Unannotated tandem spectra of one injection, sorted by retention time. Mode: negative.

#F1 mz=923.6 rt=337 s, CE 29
Peak m/z	Abund
468.4	122
482.4	74
483.3	231
484.3	61
497.0	39
541.2	461
555.2	115
597.3	70
613.4	98
614.3	137
615.4	56
891.5	185
893.6	1000
894.6	555

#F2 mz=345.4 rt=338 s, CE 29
Peak m/z	Abund
313.3	1000
314.3	219
331.3	278
332.4	74

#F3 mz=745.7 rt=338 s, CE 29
Peak m/z	Abund
255.2	828
256.1	149
277.1	140
278.0	38
279.2	1000
280.2	150
391.2	91
415.3	401
416.3	44
465.4	96
483.3	69
489.3	208
507.4	150
743.7	42

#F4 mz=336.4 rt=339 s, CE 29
Peak m/z	Abund
154.0	160
264.9	195
285.4	87
291.4	207
292.1	177
293.8	99
298.0	110
304.0	87
305.3	168
315.3	550
317.1	668
318.3	279
319.3	1000
320.3	227

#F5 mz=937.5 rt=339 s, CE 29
Peak m/z	Abund
497.3	40
540.3	30
555.3	331
628.3	44
905.7	57
907.6	1000
908.7	216

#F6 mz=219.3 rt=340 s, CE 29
Peak m/z	Abund
132.9	283
133.9	174
134.9	16
147.1	87
148.0	181
149.1	16
161.1	24
162.0	80
163.1	15
175.0	26
175.9	56
190.1	42
203.1	16
219.1	1000

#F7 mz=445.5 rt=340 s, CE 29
Peak m/z	Abund
191.0	125
295.2	49
313.3	1000
314.2	215
331.3	193
332.4	44
415.4	393
416.5	140
427.4	147
428.4	52

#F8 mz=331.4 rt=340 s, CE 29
Peak m/z	Abund
313.3	1000
314.3	231
331.3	253

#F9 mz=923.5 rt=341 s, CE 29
Peak m/z	Abund
468.2	134
482.3	101
483.3	233
484.3	50
497.3	86
541.3	507
555.2	245
597.3	72
613.3	99
614.3	138
891.6	133
893.6	1000
894.7	474
905.5	55

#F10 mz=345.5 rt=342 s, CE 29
Peak m/z	Abund
313.3	1000
314.2	231
331.2	282
332.3	78

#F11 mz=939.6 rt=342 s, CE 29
Peak m/z	Abund
497.3	38
555.2	193
556.2	169
628.2	47
906.0	34
907.6	1000
908.6	625
909.6	340

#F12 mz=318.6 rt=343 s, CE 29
Peak m/z	Abund
285.3	142
286.4	42
297.8	276
298.5	985
299.5	182
300.2	34
303.3	42
318.5	1000

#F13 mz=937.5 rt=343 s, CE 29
Peak m/z	Abund
497.3	38
540.2	32
555.3	395
628.4	45
905.6	61
907.6	1000
908.6	227

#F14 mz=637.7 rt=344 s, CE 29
Peak m/z	Abund
317.5	1000
318.6	990
505.5	137
506.6	46

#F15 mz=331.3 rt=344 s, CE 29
Peak m/z	Abund
313.3	1000
314.2	209
331.3	260

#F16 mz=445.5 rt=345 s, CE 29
Peak m/z	Abund
191.0	117
295.3	57
313.3	1000
314.2	202
331.4	210
332.4	38
415.3	390
416.3	139
427.5	138
428.4	48

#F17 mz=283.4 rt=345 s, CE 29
Peak m/z	Abund
198.8	26
238.2	30
265.1	602
266.2	188
283.2	1000

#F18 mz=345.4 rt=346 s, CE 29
Peak m/z	Abund
313.3	1000
314.2	232
331.3	282
332.3	77

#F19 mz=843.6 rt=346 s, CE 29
Peak m/z	Abund
559.4	1000
560.4	239
565.4	386
566.4	78

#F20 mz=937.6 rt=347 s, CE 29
Peak m/z	Abund
497.3	36
555.3	366
628.3	40
905.6	48
907.6	1000
908.6	303

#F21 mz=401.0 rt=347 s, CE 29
Peak m/z	Abund
145.9	147
282.2	141
283.3	696
297.3	147
311.3	525
357.4	663
367.9	192
369.5	227
382.4	219
383.1	366
384.5	426
385.4	286
386.5	237
400.9	1000

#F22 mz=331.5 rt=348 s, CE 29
Peak m/z	Abund
313.4	1000
314.4	225
331.3	262

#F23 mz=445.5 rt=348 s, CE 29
Peak m/z	Abund
190.9	120
295.3	58
313.3	1000
314.3	214
331.2	176
332.4	47
415.5	393
416.5	120
427.3	150
428.5	45

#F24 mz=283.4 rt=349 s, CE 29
Peak m/z	Abund
237.4	24
239.1	34
265.3	779
266.3	114
283.4	1000

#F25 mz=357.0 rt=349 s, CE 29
Peak m/z	Abund
295.3	190
296.4	45
313.3	1000
314.3	151
331.3	153
332.3	43
357.4	67

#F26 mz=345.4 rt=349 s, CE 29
Peak m/z	Abund
313.3	1000
314.3	229
331.3	300
332.3	76

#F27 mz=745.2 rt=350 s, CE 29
Peak m/z	Abund
249.1	492
277.3	1000
279.2	49
485.2	53
507.4	758
508.4	196
509.4	34
513.1	90

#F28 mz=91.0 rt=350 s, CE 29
Peak m/z	Abund
58.9	10
71.0	13
88.9	20
90.7	1000

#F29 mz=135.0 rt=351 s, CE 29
Peak m/z	Abund
90.8	1000
134.9	163

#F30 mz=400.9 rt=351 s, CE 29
Peak m/z	Abund
176.9	230
267.1	223
281.0	138
283.3	237
311.2	994
316.5	297
339.3	404
358.4	335
365.0	307
370.2	292
373.7	296
381.4	300
383.5	1000
385.4	957

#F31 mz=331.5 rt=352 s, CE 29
Peak m/z	Abund
313.4	1000
314.3	218
331.3	255

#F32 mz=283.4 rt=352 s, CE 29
Peak m/z	Abund
265.2	884
266.2	182
283.2	1000

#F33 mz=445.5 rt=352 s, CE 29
Peak m/z	Abund
191.0	125
295.3	59
313.3	1000
314.3	221
331.2	196
332.4	51
415.3	404
416.3	134
427.5	148
428.4	49

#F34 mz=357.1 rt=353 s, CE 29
Peak m/z	Abund
295.3	169
296.3	65
313.2	1000
314.2	246
331.3	187
357.4	125

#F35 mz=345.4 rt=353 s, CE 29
Peak m/z	Abund
313.4	1000
314.3	199
331.4	285
332.5	64

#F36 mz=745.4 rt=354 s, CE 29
Peak m/z	Abund
249.2	468
277.2	1000
485.2	58
507.4	542
508.3	138
513.2	96

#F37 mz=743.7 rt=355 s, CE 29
Peak m/z	Abund
279.2	70
507.3	1000
508.3	127
741.7	54
743.7	49

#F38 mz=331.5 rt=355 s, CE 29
Peak m/z	Abund
313.3	1000
314.3	214
331.3	252

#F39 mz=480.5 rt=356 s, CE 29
Peak m/z	Abund
408.4	74
409.4	1000
410.4	236
421.3	30
423.3	69
424.3	646
425.4	186
437.3	33

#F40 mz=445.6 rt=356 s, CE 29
Peak m/z	Abund
191.0	119
295.3	50
313.3	1000
314.3	213
331.2	194
332.3	49
415.5	382
416.4	132
427.3	140
428.4	57

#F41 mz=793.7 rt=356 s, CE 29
Peak m/z	Abund
225.0	59
537.4	1000
538.4	249
539.4	34
701.7	95
702.7	33

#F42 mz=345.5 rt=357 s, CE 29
Peak m/z	Abund
313.3	1000
314.3	222
331.3	272
332.3	77

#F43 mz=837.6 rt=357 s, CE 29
Peak m/z	Abund
559.3	1000
560.4	235

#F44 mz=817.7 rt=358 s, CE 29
Peak m/z	Abund
537.4	1000
538.4	258
561.3	562
562.3	141

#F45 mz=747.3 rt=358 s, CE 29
Peak m/z	Abund
249.3	142
251.2	485
277.2	1000
278.2	33
279.1	59
509.4	47
513.2	62

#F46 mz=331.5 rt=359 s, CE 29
Peak m/z	Abund
313.3	1000
314.2	232
331.2	248

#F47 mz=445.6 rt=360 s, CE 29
Peak m/z	Abund
191.0	132
295.2	56
313.3	1000
314.2	209
331.3	200
332.4	45
415.4	385
416.5	128
427.3	145
428.4	49

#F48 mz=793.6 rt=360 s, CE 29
Peak m/z	Abund
225.0	41
537.3	1000
538.4	219
701.7	47

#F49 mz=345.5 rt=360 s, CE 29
Peak m/z	Abund
313.3	1000
314.3	237
331.3	283
332.4	84

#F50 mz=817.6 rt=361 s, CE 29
Peak m/z	Abund
537.4	1000
538.5	255
559.4	83
561.3	761
562.4	158

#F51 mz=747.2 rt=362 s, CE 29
Peak m/z	Abund
249.0	141
251.2	560
277.2	1000
279.3	282
487.2	44
509.3	120
510.4	34
513.2	73

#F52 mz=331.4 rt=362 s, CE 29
Peak m/z	Abund
313.4	1000
314.3	214
331.3	253

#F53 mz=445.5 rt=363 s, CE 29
Peak m/z	Abund
191.0	130
295.2	57
313.3	1000
314.2	217
331.3	189
332.4	45
415.3	406
416.4	142
427.4	140
428.5	54

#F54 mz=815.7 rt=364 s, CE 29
Peak m/z	Abund
537.4	1000
538.4	235
559.3	886
560.3	212

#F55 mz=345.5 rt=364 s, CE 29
Peak m/z	Abund
313.2	1000
314.3	227
331.3	282
332.2	71

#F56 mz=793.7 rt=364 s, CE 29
Peak m/z	Abund
224.9	55
537.4	1000
538.4	243
701.0	63
701.8	155
702.7	62

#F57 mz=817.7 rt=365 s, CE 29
Peak m/z	Abund
537.4	1000
538.4	519
539.4	174
555.4	36
559.2	888
560.3	564
561.3	312
562.4	63
815.5	201

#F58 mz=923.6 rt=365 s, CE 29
Peak m/z	Abund
468.4	125
469.4	41
483.3	246
484.4	62
526.4	41
541.3	485
555.2	55
597.3	75
613.4	80
614.3	145
615.3	60
891.5	185
893.6	1000
894.6	605

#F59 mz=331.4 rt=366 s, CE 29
Peak m/z	Abund
313.3	1000
314.3	218
331.3	256

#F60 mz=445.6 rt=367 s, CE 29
Peak m/z	Abund
176.9	71
191.0	125
295.3	53
313.4	1000
314.3	190
331.3	175
332.4	46
415.4	407
416.5	124
427.4	140
428.5	50

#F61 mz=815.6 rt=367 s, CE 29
Peak m/z	Abund
537.4	695
538.5	160
559.4	1000
560.4	243

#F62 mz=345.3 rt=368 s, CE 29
Peak m/z	Abund
313.3	1000
314.3	227
331.2	279
332.2	75

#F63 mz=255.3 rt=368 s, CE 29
Peak m/z	Abund
179.0	5
210.3	10
211.2	19
212.2	6
223.0	6
237.0	124
238.3	20
255.1	1000

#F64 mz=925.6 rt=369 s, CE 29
Peak m/z	Abund
468.4	125
483.3	301
484.4	133
541.4	158
542.4	141
597.4	62
613.3	55
614.4	129
615.4	74
891.6	53
892.7	132
893.7	1000
894.7	679
895.7	382

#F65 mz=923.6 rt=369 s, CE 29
Peak m/z	Abund
468.3	130
469.3	41
483.4	216
484.3	65
526.3	41
541.3	403
555.3	46
597.4	74
613.4	59
614.4	148
615.4	52
891.5	188
893.7	1000
894.7	517

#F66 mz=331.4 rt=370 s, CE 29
Peak m/z	Abund
313.4	1000
314.3	212
331.4	257

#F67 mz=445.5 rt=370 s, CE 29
Peak m/z	Abund
177.0	55
190.9	125
295.2	53
313.3	1000
314.2	218
331.2	184
332.3	43
415.3	398
416.4	124
427.4	129
428.4	49

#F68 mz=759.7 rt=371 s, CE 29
Peak m/z	Abund
627.7	1000
628.6	384

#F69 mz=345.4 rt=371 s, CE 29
Peak m/z	Abund
313.3	1000
314.3	243
331.3	280
332.3	75

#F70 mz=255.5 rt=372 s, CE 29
Peak m/z	Abund
211.1	12
223.0	4
224.0	3
237.1	86
238.3	20
255.4	1000

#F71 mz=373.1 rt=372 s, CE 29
Peak m/z	Abund
341.2	1000
342.4	234
354.6	44
355.3	67
359.3	305
360.3	69
373.4	39

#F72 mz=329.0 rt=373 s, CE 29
Peak m/z	Abund
255.2	62
256.1	31
285.2	88
293.3	76
297.0	52
311.1	1000
312.2	232
329.3	141

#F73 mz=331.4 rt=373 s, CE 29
Peak m/z	Abund
313.3	1000
314.3	247
331.3	264

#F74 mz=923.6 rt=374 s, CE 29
Peak m/z	Abund
468.3	132
469.4	43
483.3	241
484.2	79
526.3	39
541.3	429
597.3	76
613.3	68
614.3	151
615.2	52
891.0	52
891.6	165
893.6	1000
894.6	611

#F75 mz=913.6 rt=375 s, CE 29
Peak m/z	Abund
277.2	238
379.2	1000
397.2	568
415.2	64
542.6	61
543.4	100
615.5	55
633.3	89
635.3	875
653.3	278
657.2	928
675.3	306
893.4	113
894.6	58

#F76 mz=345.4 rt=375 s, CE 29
Peak m/z	Abund
313.4	1000
314.3	183
331.4	284
332.3	58

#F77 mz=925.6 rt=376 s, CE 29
Peak m/z	Abund
468.3	120
469.3	60
483.2	287
484.3	134
541.3	141
542.3	221
613.5	61
614.4	128
615.3	70
892.5	134
893.7	1000
894.7	764
895.6	417
896.6	99

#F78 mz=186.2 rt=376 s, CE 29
Peak m/z	Abund
91.0	249
91.9	172
92.8	146
115.8	176
121.8	161
122.9	123
123.9	499
124.9	220
146.8	428
147.9	436
148.9	159
165.9	391
166.9	1000
168.0	616

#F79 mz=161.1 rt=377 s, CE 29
Peak m/z	Abund
58.8	138
72.7	281
82.9	127
88.7	304
96.8	291
98.9	130
100.9	273
112.9	375
114.7	143
116.9	595
130.8	1000
132.7	540
142.9	223
160.9	255

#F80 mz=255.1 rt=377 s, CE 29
Peak m/z	Abund
123.8	13
138.8	17
160.9	34
182.8	12
193.1	40
211.0	26
211.9	15
219.2	22
232.1	25
235.3	18
237.1	220
238.3	20
239.2	16
255.2	1000

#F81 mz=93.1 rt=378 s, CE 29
Peak m/z	Abund
91.9	62
92.9	1000

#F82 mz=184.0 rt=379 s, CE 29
Peak m/z	Abund
88.8	444
91.0	203
91.8	126
119.7	172
120.9	229
124.0	154
132.9	195
139.0	126
144.9	217
146.0	264
146.9	236
152.8	149
165.0	601
165.9	1000

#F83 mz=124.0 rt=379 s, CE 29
Peak m/z	Abund
59.8	101
60.8	101
61.7	724
79.6	637
85.0	36
90.8	227
91.7	190
92.8	145
96.7	92
103.9	190
104.9	422
105.9	110
108.7	34
123.9	1000

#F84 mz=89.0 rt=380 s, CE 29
Peak m/z	Abund
70.8	14
74.9	1
88.8	1000

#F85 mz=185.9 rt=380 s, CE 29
Peak m/z	Abund
89.8	120
90.9	195
91.9	224
92.8	168
116.0	153
121.9	140
123.9	273
124.9	143
146.0	160
146.9	463
148.0	322
166.0	440
166.9	1000
168.1	359

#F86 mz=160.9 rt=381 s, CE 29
Peak m/z	Abund
58.8	164
72.9	291
82.8	126
88.8	363
96.8	315
98.9	114
100.7	438
112.8	392
114.9	107
116.9	531
130.9	1000
132.9	677
142.9	233
160.9	163

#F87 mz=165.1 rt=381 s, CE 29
Peak m/z	Abund
73.7	254
74.8	174
92.9	269
101.0	273
102.1	247
118.9	201
120.9	610
132.9	421
133.9	255
135.9	322
137.0	1000
146.7	342
148.8	662
164.8	230

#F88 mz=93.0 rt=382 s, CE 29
Peak m/z	Abund
60.9	6
71.9	1
92.8	1000

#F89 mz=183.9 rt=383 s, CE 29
Peak m/z	Abund
88.7	419
89.9	139
90.9	140
91.8	174
115.9	164
120.9	242
132.9	143
138.9	196
139.9	125
145.9	416
146.8	252
155.0	129
164.8	733
165.9	1000

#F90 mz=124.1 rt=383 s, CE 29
Peak m/z	Abund
59.8	69
61.7	883
79.6	884
91.0	74
91.9	136
92.9	104
96.8	79
103.8	195
104.9	782
105.9	115
124.0	1000

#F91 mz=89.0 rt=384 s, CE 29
Peak m/z	Abund
70.8	13
88.7	1000

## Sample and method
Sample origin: Nicotiana tabacum
Preparation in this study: Lyophilized leaf (6 mg) extracted in methanol with recovery standards on a MicroLab STAR system; split for LC and GC. LC-MS on Thermo LTQ in positive and negative ion modes.
Strain: White Burley
Material: leaf
Method: LC-MS negative ion mode, Thermo LTQ
Title: M-CMV infected Nicotiana tabacum
